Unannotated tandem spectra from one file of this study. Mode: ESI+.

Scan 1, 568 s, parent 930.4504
mz,I
756.4564,0.227
757.4169,0.180
784.4971,0.162
785.4980,0.274
802.5419,0.437
803.4701,0.401
804.4344,0.247
868.7075,0.122
869.5369,0.188
885.5256,0.326
886.4852,0.912
887.5096,0.790
888.4015,0.323
901.4441,0.142
912.4750,0.381
913.5114,0.931
914.4996,1.000
915.4857,0.347

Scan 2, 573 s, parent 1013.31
mz,I
347.1486,0.088
509.2241,0.330
527.1989,0.236
629.2571,0.082
671.2716,0.468
689.2480,0.698
690.3337,0.123
791.3258,0.113
833.2810,0.549
834.3835,0.119
851.3073,0.992
852.3259,0.183
893.3058,0.145
953.3163,1.000
954.3616,0.236
994.4899,0.093
995.3259,0.213
996.3486,0.070

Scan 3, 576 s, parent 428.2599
mz,I
265.1075,0.057
294.2549,0.150
295.2224,0.072
311.2266,1.000
312.2247,0.185
329.2145,0.779
330.3356,0.113
368.3900,0.047
394.2982,0.109
410.1530,0.068
411.2734,0.539
412.2860,0.086

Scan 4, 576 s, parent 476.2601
mz,I
294.2479,0.224
295.2840,0.063
311.2694,1.000
312.3716,0.206
329.2664,0.250
330.3309,0.048
387.3108,0.098
412.2747,0.179
413.3797,0.045
416.3968,0.042
424.4167,0.044
431.3793,0.046
442.2682,0.079
458.2810,0.076
459.2717,0.325
460.2865,0.067

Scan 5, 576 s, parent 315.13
mz,I
144.0970,0.079
160.0872,0.058
199.0758,0.061
214.0094,0.070
217.1738,0.052
246.0752,0.093
268.1266,0.048
296.1275,0.278
297.1508,0.107
298.1116,1.000

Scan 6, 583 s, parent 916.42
mz,I
640.4445,0.204
740.4355,0.251
742.4902,0.212
768.4768,0.310
770.5164,0.197
786.5502,0.467
787.5067,0.201
788.4589,0.316
852.5566,0.194
869.5741,0.427
870.5492,0.738
871.5282,0.550
872.5310,0.564
873.5803,0.193
896.5569,0.594
897.5391,1.000
898.5350,0.593
899.4398,0.542

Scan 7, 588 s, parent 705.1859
mz,I
362.0613,0.510
444.2742,0.549
502.8397,0.433
516.2944,0.550
517.2642,0.416
543.2546,0.711
557.3047,0.407
558.2603,0.343
619.9779,0.344
629.4076,0.322
630.3164,0.355
645.3708,0.405
658.1711,0.389
659.0440,0.579
660.0774,0.361
686.2514,1.000
687.2263,0.877
688.2910,0.518

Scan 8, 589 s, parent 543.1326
mz,I
354.2791,0.189
367.9730,0.194
381.2032,0.607
405.9654,0.425
407.1152,0.220
415.0781,0.147
454.3371,0.177
457.8918,0.214
482.3250,0.170
483.4499,0.159
496.0213,0.188
496.8823,0.239
497.5285,0.174
498.2963,0.294
524.1206,0.869
525.2001,1.000
526.1682,0.690
527.1899,0.175

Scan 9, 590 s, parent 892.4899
mz,I
412.3677,0.073
463.3531,0.055
464.3589,0.102
481.3124,0.145
482.3058,0.052
591.3973,0.055
592.3569,0.125
609.3932,1.000
610.4233,0.404
611.3940,0.083
618.4431,0.131
619.4076,0.061
856.5271,0.060
857.5195,0.061
874.5524,0.272
875.5183,0.430
876.5189,0.259
877.4991,0.072

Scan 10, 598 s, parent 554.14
mz,I
271.1732,0.078
351.1175,1.000
391.2440,0.062
424.0479,0.056
425.2140,0.097
433.2191,0.066
436.1739,0.074
453.0591,0.162
463.1421,0.061
482.5035,0.090
494.1851,0.066
507.1826,0.064
509.2261,0.125
510.1701,0.087
517.3018,0.078
535.1835,0.449
536.2836,0.337
537.2820,0.107

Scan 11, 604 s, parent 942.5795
mz,I
668.4932,0.228
768.4475,0.336
770.5466,0.258
796.4349,0.341
797.4537,0.220
798.4100,0.301
814.4865,0.611
815.5369,0.229
816.5265,0.402
880.5328,0.165
897.5542,0.558
898.5912,1.000
899.5216,0.646
900.6187,0.388
924.4840,0.627
925.4562,0.909
926.4965,0.702
927.5554,0.611

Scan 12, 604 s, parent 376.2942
mz,I
213.0882,0.198
243.9837,0.350
246.2256,0.161
248.3077,0.138
249.1460,0.311
291.3344,0.150
316.2329,0.321
329.1198,0.232
330.1667,0.191
331.1435,0.349
332.2156,0.240
333.1660,0.146
339.1866,0.143
340.2341,0.176
357.2212,1.000
358.2283,0.754
359.1747,0.311
360.3261,0.157

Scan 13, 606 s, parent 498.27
mz,I
298.2113,0.178
308.1974,0.128
309.1314,0.112
333.1956,0.308
349.2465,0.164
351.2746,0.129
387.3760,0.113
437.1962,0.235
438.1524,0.188
453.1483,0.132
454.3074,0.194
456.3905,0.115
461.4573,0.111
462.9120,0.115
479.1405,0.396
480.1948,1.000
481.2034,0.698
482.3074,0.127

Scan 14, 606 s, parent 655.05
mz,I
451.1839,0.151
507.3072,0.153
537.1780,0.199
540.5804,0.199
542.1154,0.190
554.1343,0.223
593.3962,0.286
608.1030,0.151
609.5134,0.257
610.2613,0.395
611.5072,0.266
618.1139,0.151
619.3271,0.174
635.6483,0.294
636.3069,1.000
637.1977,0.743
638.2062,0.344
645.0978,0.208

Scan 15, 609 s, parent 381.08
mz,I
156.0975,0.109
219.1984,0.109
233.1080,0.201
251.1748,0.154
265.2382,0.102
283.2829,0.108
300.2778,0.149
309.2368,0.123
320.1962,0.137
334.0570,0.120
336.0929,0.265
337.1577,0.121
344.1877,0.105
362.2634,1.000
363.2857,0.926
364.2193,0.264
365.1681,0.102
371.3188,0.179

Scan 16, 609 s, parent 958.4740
mz,I
684.4232,0.179
784.5123,0.336
786.4818,0.221
812.4083,0.401
813.4479,0.209
814.4064,0.197
830.5007,0.561
831.5026,0.347
832.5154,0.354
913.4512,0.557
914.5304,0.978
915.5145,0.750
916.5084,0.618
928.5149,0.176
940.6248,0.755
941.5653,1.000
942.4841,0.802
943.4962,0.590

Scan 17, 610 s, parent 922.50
mz,I
412.4093,0.154
464.3154,0.222
481.3030,0.340
552.3639,0.227
606.3533,0.112
609.3489,0.525
610.3855,0.107
623.3883,1.000
624.4011,0.243
646.3900,0.243
774.5073,0.128
792.5192,0.148
875.5784,0.146
876.5746,0.173
902.5437,0.547
903.5376,0.864
904.5203,0.464
905.4956,0.095

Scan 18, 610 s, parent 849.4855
mz,I
424.3164,0.215
484.5089,0.323
551.8295,0.116
552.4401,0.270
632.4857,0.125
687.3049,0.133
702.2965,0.153
777.8771,0.154
789.2865,0.115
803.5928,0.107
804.4520,0.276
805.3622,0.186
813.7185,0.117
821.6660,0.130
830.3235,0.971
831.5078,1.000
832.6552,0.254
839.5072,0.198

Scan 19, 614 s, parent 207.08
mz,I
123.0219,1.000
146.1051,0.078
160.1261,0.045
176.1658,0.046
184.2071,0.047
188.0117,0.107
189.0447,0.554
190.0637,0.174
191.0755,0.122
197.2227,0.050
199.2198,0.172

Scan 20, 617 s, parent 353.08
mz,I
249.1325,0.122
262.0503,0.088
272.1963,0.198
281.3255,0.103
290.3573,0.137
291.3168,0.091
292.2112,0.159
294.2412,0.122
298.2554,0.091
306.2611,0.254
307.1664,0.156
308.2503,0.287
309.3665,0.218
316.2281,0.110
330.1778,0.098
334.2176,0.840
335.1649,1.000
336.3045,0.493

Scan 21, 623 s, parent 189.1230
mz,I
100.0719,0.042
112.0750,0.908
117.1570,0.056
129.0804,1.000
130.1000,0.106
154.0204,0.264

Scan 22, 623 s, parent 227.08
mz,I
182.1496,0.126
208.0669,0.248
209.1052,1.000
210.1102,0.125

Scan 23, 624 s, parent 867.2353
mz,I
543.3571,0.290
568.3810,0.151
610.3619,0.166
687.0665,0.304
705.1591,0.863
706.2452,0.174
776.1041,0.143
777.5865,0.149
807.2512,1.000
808.1519,0.168
821.8219,0.152
822.4823,0.150
845.1287,0.145
847.5081,0.957
848.5255,0.966
849.4236,0.330
850.4233,0.374
857.1472,0.298

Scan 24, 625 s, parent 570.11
mz,I
238.1288,0.086
367.0966,1.000
441.2220,0.073
509.2685,0.059
523.1433,0.043
525.2307,0.052
551.2736,0.150
552.2456,0.172
553.1278,0.049

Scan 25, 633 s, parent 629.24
mz,I
466.3380,0.268
467.2446,0.283
468.1905,0.138
483.3434,0.141
499.1565,0.359
509.1504,0.222
568.0703,0.119
569.0906,0.287
570.1917,0.142
583.2281,0.132
584.2717,0.438
585.3322,0.157
598.6519,0.159
599.5703,0.146
610.1208,1.000
611.1725,0.771
612.2250,0.455
613.1905,0.133

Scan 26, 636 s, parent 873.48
mz,I
656.3913,0.108
756.4871,0.145
770.4933,0.091
784.5276,0.124
800.5482,0.185
801.7155,0.273
802.5067,0.485
810.7111,0.118
811.5132,0.234
827.4669,0.178
828.5303,0.259
829.4675,1.000
837.4449,0.132
843.4478,0.176
853.8292,0.269
854.7649,0.497
855.4940,0.826
856.4495,0.194

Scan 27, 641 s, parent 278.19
mz,I
207.0937,0.050
217.1537,0.071
218.1516,0.072
225.2524,0.052
231.2927,0.063
232.1892,0.123
233.1641,0.207
234.1060,0.152
235.0788,0.076
242.1147,0.049
249.2467,0.046
250.3025,0.074
251.2150,0.052
256.7095,0.065
259.1707,0.479
260.1307,1.000
261.2271,0.170
262.3194,0.054

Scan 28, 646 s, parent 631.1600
mz,I
468.3249,0.265
469.2513,0.173
470.3197,0.183
488.1799,0.316
494.2097,0.252
501.2465,0.189
515.3469,0.198
516.2648,0.146
532.1520,0.176
556.1119,0.223
570.1763,0.197
585.4492,0.202
586.3589,0.348
587.5286,0.187
612.1505,1.000
613.1730,0.745
614.2675,0.362
621.5776,0.152

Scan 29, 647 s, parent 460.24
mz,I
294.2390,0.183
295.2332,0.082
311.2863,1.000
312.2469,0.383
329.2363,0.225
330.2320,0.040
399.3107,0.151
400.3611,0.049
425.3777,0.048
426.3367,0.070
436.9381,0.052
441.2039,0.067
442.2525,0.161
443.2514,0.289
450.1177,0.055

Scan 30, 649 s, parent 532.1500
mz,I
249.1022,0.162
329.1364,1.000
369.0623,0.122
381.0546,0.250
384.0139,0.376
385.1232,0.118
402.4466,0.125
403.1873,0.480
441.1775,0.120
471.1918,0.124
472.2892,0.161
485.2090,0.129
487.1684,0.121
495.1598,0.113
501.0432,0.126
513.1307,0.828
514.2250,0.753
515.2157,0.286

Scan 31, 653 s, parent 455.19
mz,I
257.1914,0.245
258.1948,0.139
275.1757,0.146
276.2463,0.285
297.1110,0.165
308.1276,0.544
309.2532,0.115
324.2139,0.382
337.2596,0.125
347.1310,0.689
396.2334,0.109
408.0482,0.118
409.1904,0.238
410.1987,0.146
436.3387,0.587
437.2807,1.000
438.2480,0.310
445.4873,0.135

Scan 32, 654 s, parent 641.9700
mz,I
453.2880,0.175
479.4488,0.196
509.2535,0.274
514.0469,0.239
526.2701,0.252
569.1123,0.198
580.4288,0.193
581.2404,0.194
595.2061,0.239
596.4114,0.219
597.2489,0.499
598.2515,0.365
605.2994,0.196
612.3204,0.199
622.7274,0.383
623.3340,0.828
624.2931,1.000
625.1674,0.698

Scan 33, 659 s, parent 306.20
mz,I
176.1733,0.124
188.2428,0.227
219.1902,0.125
233.1481,0.170
245.1088,0.434
246.2143,0.472
259.2385,0.169
261.2126,0.250
262.1300,0.265
263.0995,0.156
277.0518,0.124
284.9012,0.331
287.1265,0.737
288.2329,1.000
289.1862,0.255
290.8076,0.550
296.3495,0.490
299.7636,0.333

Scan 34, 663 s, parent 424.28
mz,I
156.0965,0.122
156.9570,0.203
237.2527,0.396
249.1173,0.137
265.2114,0.168
266.1591,0.171
281.2633,0.180
325.1958,0.108
377.1072,0.133
378.0893,0.180
379.1358,0.156
380.2351,0.190
387.1786,0.142
405.2338,1.000
406.2429,0.924
407.2782,0.467
413.7376,0.178
414.4719,0.260

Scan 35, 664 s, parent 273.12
mz,I
144.0928,0.072
156.0619,1.000
201.1749,0.272
212.1597,0.123
213.1622,0.243
226.1174,0.098
227.1370,0.076
228.0642,0.170
229.1600,0.097
254.1341,0.298
255.1463,0.522
256.1112,0.068
264.2117,0.040

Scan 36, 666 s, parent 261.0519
mz,I
129.1650,0.067
172.0975,0.278
215.1725,0.063
217.0923,0.043
242.1688,0.241
243.1250,0.310
244.1752,1.000

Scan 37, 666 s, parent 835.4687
mz,I
409.2838,0.163
510.2564,0.173
537.3973,0.153
538.4326,0.261
552.2618,0.510
618.3830,0.146
632.3923,0.123
672.2532,0.267
705.4965,0.137
760.2816,0.099
790.4272,0.257
791.3940,0.252
798.0924,0.103
799.5216,0.137
803.8605,0.133
816.3103,0.781
817.4114,1.000
818.4158,0.247

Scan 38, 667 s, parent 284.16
mz,I
166.0921,0.352
170.1213,0.166
193.0089,0.119
194.2183,0.368
195.1261,0.149
211.1644,0.163
212.1456,0.667
223.2527,0.112
224.1973,0.161
237.1537,0.225
239.1516,0.414
240.1688,0.153
255.0913,0.175
257.2303,0.122
265.1407,1.000
266.1387,0.617
267.1787,0.239
268.2747,0.185

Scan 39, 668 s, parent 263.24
mz,I
118.1379,0.296
129.1659,0.092
130.0292,0.055
145.1876,0.337
147.1384,0.126
174.0948,0.055
191.1164,0.110
203.0920,0.056
216.1190,0.130
217.1489,0.328
218.1946,0.135
219.1423,0.228
220.1568,0.097
226.1448,0.145
244.2164,0.512
245.1258,1.000
246.2063,0.203
247.1383,0.099

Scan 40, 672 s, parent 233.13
mz,I
96.9313,0.051
157.1277,0.059
165.0923,0.077
172.1961,0.056
173.2043,0.187
185.9780,0.067
187.0470,0.220
188.1157,0.126
189.1607,0.104
192.0081,0.074
197.0910,0.053
205.2641,0.052
210.0123,0.102
214.1176,0.524
215.1087,0.957
216.1818,1.000
217.2541,0.146
223.7951,0.088

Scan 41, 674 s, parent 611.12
mz,I
384.1857,0.138
481.1915,0.179
482.4064,0.248
495.1530,0.131
498.8158,0.135
539.5372,0.119
541.5272,0.183
551.3458,0.133
564.0587,0.125
565.5113,0.184
566.4630,0.258
567.2565,0.134
568.1287,0.166
574.2360,0.133
588.2711,0.170
592.2217,1.000
593.1613,0.817
594.1190,0.421

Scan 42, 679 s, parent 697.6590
mz,I
373.4518,0.213
535.5112,0.240
568.4797,0.277
600.1108,0.312
637.0579,0.231
638.0359,0.249
651.3043,0.314
653.4747,0.335
661.4342,0.232
662.4635,0.373
666.5763,0.423
675.4893,0.217
676.6204,0.487
678.5836,0.986
679.4533,1.000
680.4906,0.732
681.7372,0.275
687.7434,0.207

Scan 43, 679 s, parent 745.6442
mz,I
491.2707,0.170
518.3628,0.208
581.9764,0.294
582.6991,0.178
636.8361,0.192
642.9814,0.183
660.6392,0.210
697.6245,0.167
700.5618,0.431
706.7596,0.181
708.0853,0.287
710.4832,0.257
711.4556,0.429
726.5286,0.479
727.4026,1.000
728.5170,0.338
729.5763,0.213
735.6902,0.453

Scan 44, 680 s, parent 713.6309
mz,I
390.3068,0.312
438.1867,0.419
465.0445,0.396
465.9767,0.306
518.3038,1.000
519.2642,0.343
567.3590,0.399
589.0641,0.852
597.1855,0.455
631.4992,0.664
661.1774,0.400
670.4415,0.749
682.2935,0.348
690.4462,0.375
694.0936,0.476
695.2314,0.784
696.2671,0.418
704.7267,0.403

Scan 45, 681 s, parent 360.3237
mz,I
220.8156,0.142
229.1917,0.205
242.2983,0.139
246.9816,0.128
260.2509,0.220
269.3326,0.212
270.1131,0.289
297.2868,0.148
299.3237,0.155
313.2076,0.227
314.2336,0.167
315.7876,0.147
323.3383,0.177
325.2085,0.179
341.2444,0.664
342.2800,1.000
343.3764,0.377
356.4369,0.346

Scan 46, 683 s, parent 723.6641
mz,I
424.1998,0.490
501.3464,0.320
615.7655,0.226
678.4510,0.229
680.5470,0.340
687.6387,0.283
693.9816,0.327
694.6658,0.304
696.7677,0.372
698.0499,0.213
700.3479,0.244
704.3252,1.000
705.3246,0.811
706.2706,0.298
707.2582,0.244
708.2517,0.263
713.1655,0.335
714.0731,0.485

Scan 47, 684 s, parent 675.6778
mz,I
303.3310,0.058
322.3709,0.061
338.3748,1.000
339.3502,0.964
345.3468,0.055
425.9325,0.063
434.2862,0.085
465.3708,0.057
472.8339,0.073
507.0166,0.115
515.4349,0.189
535.5243,0.066
587.1505,0.077
596.4767,0.096
597.4175,0.066
603.5925,0.059
658.3428,0.069
659.4124,0.168

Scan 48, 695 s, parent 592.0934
mz,I
257.1394,0.086
335.2436,0.172
377.2532,0.076
384.0982,0.068
389.1572,1.000
445.2437,0.061
446.3081,0.138
463.1818,0.208
464.1814,0.110
532.1235,0.194
547.2839,0.079
557.1393,0.065
562.2307,0.071
563.2929,0.084
564.4033,0.170
573.1103,0.252
574.2391,0.293
575.2514,0.162

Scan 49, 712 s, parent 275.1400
mz,I
122.8938,0.353
144.1840,0.209
156.0526,0.987
157.0619,0.691
158.1209,0.602
170.9784,0.136
175.2022,0.076
191.0060,1.000
206.9332,0.532
213.9766,0.058
215.2328,0.279
228.1532,0.072
231.1795,0.084
256.1371,0.372
257.2076,0.265
258.2447,0.165
259.2440,0.229
267.8046,0.077

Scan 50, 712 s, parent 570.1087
mz,I
238.1277,0.056
240.1294,0.050
367.1224,0.517
368.1629,0.672
369.2058,1.000
370.1722,0.048
443.2062,0.053
487.0824,0.063
553.0851,0.125
554.1403,0.100
555.2081,0.062

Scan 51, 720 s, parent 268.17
mz,I
156.0717,0.117
179.0646,0.311
199.1087,0.110
207.0654,0.148
208.1876,0.246
209.1798,0.160
221.2430,0.281
222.2388,0.144
223.1484,0.496
224.2437,0.205
225.2050,0.171
237.2475,0.122
239.2034,0.202
241.0678,0.323
249.1289,1.000
250.1376,0.464
251.0887,0.894
252.1736,0.224

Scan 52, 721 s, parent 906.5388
mz,I
481.4519,0.120
592.4363,0.145
609.3015,1.000
630.3959,0.165
758.4709,0.180
775.4053,0.119
776.4363,0.333
841.5913,0.116
842.5312,0.148
858.5211,0.191
859.4952,0.594
860.4749,0.375
868.4147,0.136
873.5177,0.091
884.7953,0.133
885.6987,0.638
886.5502,0.818
887.5123,0.646

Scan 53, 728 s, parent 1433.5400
mz,I
641.5291,0.405
727.5028,0.399
745.4103,0.436
813.3719,0.425
899.3552,0.681
917.4171,0.843
985.4287,0.693
1003.3553,1.000
1071.5686,0.790
1089.3893,0.653
1157.4969,0.808
1175.5059,0.583
1243.4043,0.808
1261.1508,0.481
1299.8795,0.731
1327.8743,0.400
1329.2581,0.772
1347.6754,0.553

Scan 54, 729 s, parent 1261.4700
mz,I
641.3086,0.488
727.4343,1.000
745.3373,0.823
813.4020,0.747
917.3333,0.731
985.2365,0.778
986.1589,0.527
1003.4388,0.490
1071.6409,0.736
1072.5232,0.637
1089.3705,0.743
1155.7675,0.486
1157.4619,0.736
1159.8810,0.513
1179.7050,0.583
1216.8586,0.704
1241.8785,0.465
1243.1166,0.615

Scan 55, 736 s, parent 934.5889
mz,I
609.3560,0.360
623.3194,0.178
758.4784,0.211
786.4813,0.282
804.4778,0.462
805.4003,0.182
806.4878,0.122
870.5560,0.144
871.5055,0.132
887.5468,0.463
888.5248,0.751
889.5095,0.338
890.5444,0.190
902.5067,0.142
914.5143,0.616
915.4921,1.000
916.4567,0.551
917.5175,0.416

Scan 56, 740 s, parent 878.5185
mz,I
465.2493,0.157
481.2468,0.112
482.3279,0.143
582.2300,0.128
592.2618,0.198
593.4454,0.199
605.3730,0.158
609.3420,0.676
610.3448,0.928
611.4468,0.244
733.4989,0.107
752.3785,0.114
834.3571,0.190
835.4547,0.143
843.5066,0.125
861.4844,0.806
862.5668,1.000
863.5896,0.393

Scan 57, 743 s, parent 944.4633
mz,I
450.2710,0.104
642.4812,0.099
670.4733,0.129
770.4354,0.298
771.3811,0.139
798.4601,0.279
799.4275,0.142
816.4003,0.650
817.4958,0.214
882.5164,0.175
883.4850,0.169
899.4574,0.591
900.4928,1.000
901.5837,0.343
914.5500,0.112
926.4470,0.679
927.5298,0.926
928.5770,0.275

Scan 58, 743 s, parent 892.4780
mz,I
335.3019,0.045
412.3799,0.087
463.3698,0.060
464.3579,0.084
481.3048,0.139
591.3955,0.058
592.3450,0.131
609.3010,1.000
610.3929,0.078
618.3663,0.151
746.4934,0.059
764.5013,0.049
847.5834,0.057
856.4185,0.086
857.5691,0.044
873.7789,0.061
874.5829,0.350
875.5029,0.374

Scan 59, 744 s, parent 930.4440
mz,I
654.5781,0.184
656.5864,0.188
754.7169,0.237
756.7034,0.323
782.6472,0.272
784.6080,0.385
800.6687,0.491
801.9250,0.355
802.6595,0.624
868.6442,0.235
883.6815,0.411
884.6746,0.797
885.6139,1.000
886.5562,0.796
910.8434,0.663
911.7843,0.841
912.5970,0.821
913.4702,0.861

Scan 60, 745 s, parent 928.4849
mz,I
626.5160,0.153
654.5005,0.207
754.5023,0.320
755.5579,0.135
782.5206,0.321
783.5256,0.178
800.6021,0.540
801.5502,0.250
866.5770,0.219
867.5286,0.152
882.8182,0.117
883.5697,0.491
884.5671,1.000
885.5294,0.297
909.7904,0.146
910.5822,0.598
911.5135,0.979
912.4760,0.303

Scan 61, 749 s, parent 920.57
mz,I
412.2942,0.195
464.2216,0.238
481.3052,0.252
552.3137,0.204
606.3110,0.140
609.2829,0.471
623.3894,0.923
624.3524,0.110
646.4199,0.221
774.4773,0.158
792.4730,0.348
875.5408,0.376
876.5471,0.372
884.5237,0.155
901.7800,0.141
902.5345,0.834
903.5465,1.000
904.5465,0.140

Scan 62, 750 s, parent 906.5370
mz,I
412.2957,0.099
464.2752,0.117
465.3284,0.072
481.3052,0.150
482.3321,0.094
592.2859,0.140
593.3075,0.104
609.3415,1.000
610.3476,0.813
611.3745,0.195
632.3647,0.100
633.4102,0.152
862.5822,0.072
871.5532,0.109
888.4901,0.159
889.4928,0.588
890.4417,0.581
891.4514,0.174

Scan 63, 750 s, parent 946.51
mz,I
670.3870,0.152
770.5259,0.260
798.4869,0.318
799.4985,0.160
816.4558,0.529
817.5148,0.284
818.5332,0.139
882.5353,0.189
883.5261,0.179
899.7576,0.602
900.6039,0.825
901.5634,0.520
902.5245,0.203
914.5541,0.143
926.4764,0.541
927.4812,1.000
928.4583,0.521
929.4740,0.209

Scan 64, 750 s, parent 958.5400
mz,I
450.1651,0.132
684.3964,0.154
784.4930,0.292
785.4889,0.131
812.4115,0.320
813.5320,0.175
830.4644,0.560
831.5011,0.239
896.4340,0.107
897.4645,0.098
913.4669,0.551
914.4661,1.000
915.4323,0.343
928.5500,0.137
939.8788,0.120
940.5841,0.511
941.5262,0.896
942.6720,0.265

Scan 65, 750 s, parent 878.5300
mz,I
412.3580,0.066
464.2719,0.080
481.4055,0.091
592.2809,0.128
594.5042,0.076
604.3705,0.125
609.3248,1.000
610.4602,0.100
674.0909,0.170
732.3857,0.088
750.4485,0.076
806.6361,0.081
833.3124,0.226
841.6128,0.087
842.4656,0.080
859.5369,0.316
860.5394,0.531
861.4473,0.466

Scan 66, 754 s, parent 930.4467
mz,I
647.3962,0.081
656.4816,0.132
756.5029,0.260
784.4980,0.298
785.4775,0.118
802.4911,0.588
803.4796,0.169
868.4712,0.183
869.5582,0.135
885.5173,0.495
886.5162,0.800
887.5076,0.285
888.4718,0.126
900.5363,0.138
912.5621,0.610
913.5061,1.000
914.4927,0.319
915.4823,0.120

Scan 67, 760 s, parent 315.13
mz,I
160.1251,0.100
245.9455,0.202
296.1808,0.243
298.1771,1.000

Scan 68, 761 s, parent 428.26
mz,I
265.1791,0.084
294.2220,0.134
295.2005,0.057
311.2792,1.000
312.2958,0.139
329.2002,0.687
330.2419,0.075
368.3122,0.047
394.3909,0.097
409.1888,0.043
410.2806,0.041
411.3572,0.490
412.3456,0.056

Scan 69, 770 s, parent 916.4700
mz,I
642.4647,0.206
742.4799,0.326
770.4781,0.314
786.4509,0.311
787.7426,0.306
788.5017,0.509
789.4440,0.214
853.6542,0.198
869.4899,0.356
870.5414,0.541
871.4868,0.815
872.4613,0.948
873.4755,0.339
896.5837,0.360
897.5774,0.739
898.5750,0.943
899.4901,1.000
900.5194,0.275

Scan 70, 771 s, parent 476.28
mz,I
193.1222,0.099
239.0617,0.071
251.2694,0.057
265.1146,0.045
294.2517,0.190
311.2685,1.000
312.3149,0.178
329.2982,0.213
330.1847,0.050
387.2863,0.073
412.2918,0.131
413.2676,0.055
431.2562,0.042
442.3983,0.090
457.1715,0.106
458.1682,0.169
459.2162,0.458
460.2970,0.135

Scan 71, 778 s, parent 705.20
mz,I
503.0262,0.592
516.2571,1.000
517.3539,0.494
543.2845,0.438
544.4120,0.340
570.1788,0.330
584.0638,0.486
593.2932,0.234
594.1488,0.334
608.0898,0.386
620.8273,0.357
622.0431,0.258
658.7137,0.444
663.1610,0.578
683.0165,0.277
686.2131,0.859
687.1740,0.924
688.2524,0.293

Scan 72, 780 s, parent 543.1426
mz,I
380.8330,0.236
385.1255,0.184
386.3270,0.183
397.0453,0.148
406.0960,0.441
407.0512,0.199
427.1802,0.123
433.1149,0.112
458.9693,0.137
481.9787,0.232
485.2410,0.145
498.5195,0.153
500.2267,0.159
501.2089,0.111
524.1108,1.000
525.0391,0.567
526.1863,0.823
537.3385,0.129

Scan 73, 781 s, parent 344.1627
mz,I
118.0401,0.241
140.1542,0.181
156.0508,0.748
182.0506,0.108
196.9610,0.576
213.2273,0.182
227.1802,0.137
246.0225,0.154
254.2499,0.125
283.1234,0.122
284.1517,0.320
285.1472,0.135
297.1977,0.089
298.1583,0.154
302.8418,0.165
325.1088,0.440
326.1524,1.000
327.1395,0.245

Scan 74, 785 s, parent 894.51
mz,I
335.2668,0.056
412.2999,0.073
463.3129,0.057
464.3113,0.094
481.3356,0.143
592.3618,0.133
593.3914,0.050
609.3679,1.000
610.3883,0.363
611.3698,0.067
618.3820,0.119
619.4014,0.057
856.5598,0.067
857.5155,0.075
874.5321,0.265
875.5061,0.443
876.5219,0.227
877.4857,0.061

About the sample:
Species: Bacillus
Acquired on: LTQ FT
Sample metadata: material: bacterial colony; method: nanoDESI LTQ FT
Data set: MS/MS networking guided analysis of molecule and gene cluster families - Figure 1
Repository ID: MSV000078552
